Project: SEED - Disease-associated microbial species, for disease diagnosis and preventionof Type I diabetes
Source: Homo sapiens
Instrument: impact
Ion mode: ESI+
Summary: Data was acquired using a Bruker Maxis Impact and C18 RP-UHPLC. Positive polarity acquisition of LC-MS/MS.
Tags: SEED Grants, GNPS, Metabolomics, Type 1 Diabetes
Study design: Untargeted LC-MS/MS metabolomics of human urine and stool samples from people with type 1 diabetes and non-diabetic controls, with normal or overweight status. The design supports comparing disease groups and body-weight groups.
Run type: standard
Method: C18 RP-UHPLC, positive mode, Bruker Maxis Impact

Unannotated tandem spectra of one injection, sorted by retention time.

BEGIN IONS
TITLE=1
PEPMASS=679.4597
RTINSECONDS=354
679.308 2
679.461 100
END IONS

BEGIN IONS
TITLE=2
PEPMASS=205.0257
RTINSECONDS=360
84.959 100
98.986 47
102.970 15
116.997 47
120.979 6
135.008 22
144.992 15
153.018 6
163.005 19
181.014 6
END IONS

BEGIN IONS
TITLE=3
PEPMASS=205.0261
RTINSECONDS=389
84.959 100
86.957 5
98.986 34
102.971 22
116.997 38
120.981 11
135.008 14
144.993 18
163.002 18
181.017 11
END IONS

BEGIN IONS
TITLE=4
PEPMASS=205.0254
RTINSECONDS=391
84.960 100
98.986 43
102.971 13
116.998 31
120.982 9
135.008 21
144.993 13
163.003 20
181.013 5
END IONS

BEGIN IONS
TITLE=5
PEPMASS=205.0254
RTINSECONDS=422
84.959 100
98.987 40
102.973 20
116.997 29
120.980 10
135.009 34
144.993 24
153.017 10
163.004 23
181.015 13
END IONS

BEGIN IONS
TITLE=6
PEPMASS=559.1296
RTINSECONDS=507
220.935 7
240.921 10
322.871 5
559.129 100
END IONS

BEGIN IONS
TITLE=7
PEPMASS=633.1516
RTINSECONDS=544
90.975 7
158.963 8
226.952 18
520.775 4
633.152 100
END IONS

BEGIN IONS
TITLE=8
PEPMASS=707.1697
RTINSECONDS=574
216.923 4
226.952 2
548.776 3
644.012 16
645.017 6
707.168 100
END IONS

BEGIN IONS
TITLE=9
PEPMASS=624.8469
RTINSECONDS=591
158.965 5
216.924 9
226.953 15
477.988 4
540.006 10
558.021 6
622.030 100
623.036 18
END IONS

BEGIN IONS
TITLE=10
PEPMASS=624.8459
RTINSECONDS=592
90.976 4
158.964 5
216.924 9
226.954 15
540.005 10
621.417 4
622.031 100
623.032 21
END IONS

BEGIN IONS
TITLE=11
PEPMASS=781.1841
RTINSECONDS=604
216.920 9
226.951 14
398.876 7
466.867 7
552.738 6
644.016 5
781.184 100
END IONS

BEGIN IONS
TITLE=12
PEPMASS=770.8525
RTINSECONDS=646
90.977 8
120.989 6
129.987 4
158.966 15
226.953 100
227.956 5
265.960 5
294.940 7
362.928 23
430.915 16
END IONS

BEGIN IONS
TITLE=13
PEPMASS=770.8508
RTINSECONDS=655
90.978 5
158.964 21
216.925 5
226.953 100
227.954 5
294.941 8
362.927 23
430.915 17
END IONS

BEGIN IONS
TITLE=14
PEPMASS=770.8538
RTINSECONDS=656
90.978 5
158.965 18
226.953 100
256.964 5
265.963 7
294.938 5
362.926 21
430.915 21
END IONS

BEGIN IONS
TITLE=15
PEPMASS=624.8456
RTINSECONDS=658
90.977 18
158.966 36
216.923 49
218.922 26
226.953 100
265.962 8
352.898 10
540.008 12
622.026 93
623.033 22
END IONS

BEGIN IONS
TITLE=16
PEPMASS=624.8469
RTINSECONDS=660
90.977 19
149.018 6
158.967 32
216.923 47
218.922 19
226.952 66
352.895 5
540.004 13
622.031 100
623.035 12
END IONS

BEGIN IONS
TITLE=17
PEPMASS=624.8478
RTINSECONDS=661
90.977 17
158.965 31
216.924 55
218.921 11
226.954 100
352.900 9
540.003 10
621.424 11
622.030 100
623.033 25
END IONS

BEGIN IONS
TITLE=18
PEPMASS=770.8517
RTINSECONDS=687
158.965 19
226.952 100
294.939 4
362.927 17
430.914 11
END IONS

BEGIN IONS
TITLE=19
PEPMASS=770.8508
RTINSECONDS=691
90.977 4
158.965 15
226.953 100
294.941 6
362.925 19
430.916 12
END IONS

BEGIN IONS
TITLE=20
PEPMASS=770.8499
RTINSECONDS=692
90.976 8
158.965 16
226.952 100
294.941 7
362.925 15
430.917 13
END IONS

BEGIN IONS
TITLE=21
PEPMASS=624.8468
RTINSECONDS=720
90.976 23
158.965 38
216.923 40
218.921 14
226.952 74
265.965 8
284.995 5
352.897 7
622.030 100
623.034 14
END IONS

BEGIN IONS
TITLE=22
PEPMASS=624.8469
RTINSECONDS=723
90.977 19
158.965 39
216.925 47
218.922 15
226.953 100
265.964 9
540.008 14
558.023 11
622.030 99
623.030 16
END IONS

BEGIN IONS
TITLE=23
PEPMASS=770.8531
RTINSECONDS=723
90.976 4
158.966 15
226.953 100
294.943 7
362.928 25
430.913 12
END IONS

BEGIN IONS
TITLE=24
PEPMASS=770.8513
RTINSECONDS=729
90.978 5
158.965 16
226.952 100
294.940 9
362.927 29
430.915 17
END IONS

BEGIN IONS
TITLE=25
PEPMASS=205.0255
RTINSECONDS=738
84.959 100
98.987 51
102.971 19
116.997 26
120.983 8
135.008 22
144.993 19
153.019 7
163.003 22
181.015 9
END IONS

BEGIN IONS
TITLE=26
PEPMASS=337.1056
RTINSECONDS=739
84.959 12
158.929 37
176.939 25
186.923 21
194.950 20
204.936 19
214.919 41
222.945 31
232.930 64
250.941 100
END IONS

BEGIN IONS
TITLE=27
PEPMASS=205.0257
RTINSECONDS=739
84.959 100
98.986 46
102.971 16
116.998 32
120.981 7
135.009 18
144.993 17
153.019 10
163.004 18
181.014 14
END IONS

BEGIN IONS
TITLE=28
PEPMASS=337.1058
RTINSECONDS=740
84.960 13
158.929 35
176.939 24
186.925 16
194.950 23
204.933 21
214.919 47
222.944 27
232.930 68
250.939 100
END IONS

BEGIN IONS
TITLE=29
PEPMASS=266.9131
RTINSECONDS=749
84.960 64
98.987 42
102.970 20
116.997 42
135.007 20
144.993 100
153.017 11
163.003 93
181.015 52
205.025 12
END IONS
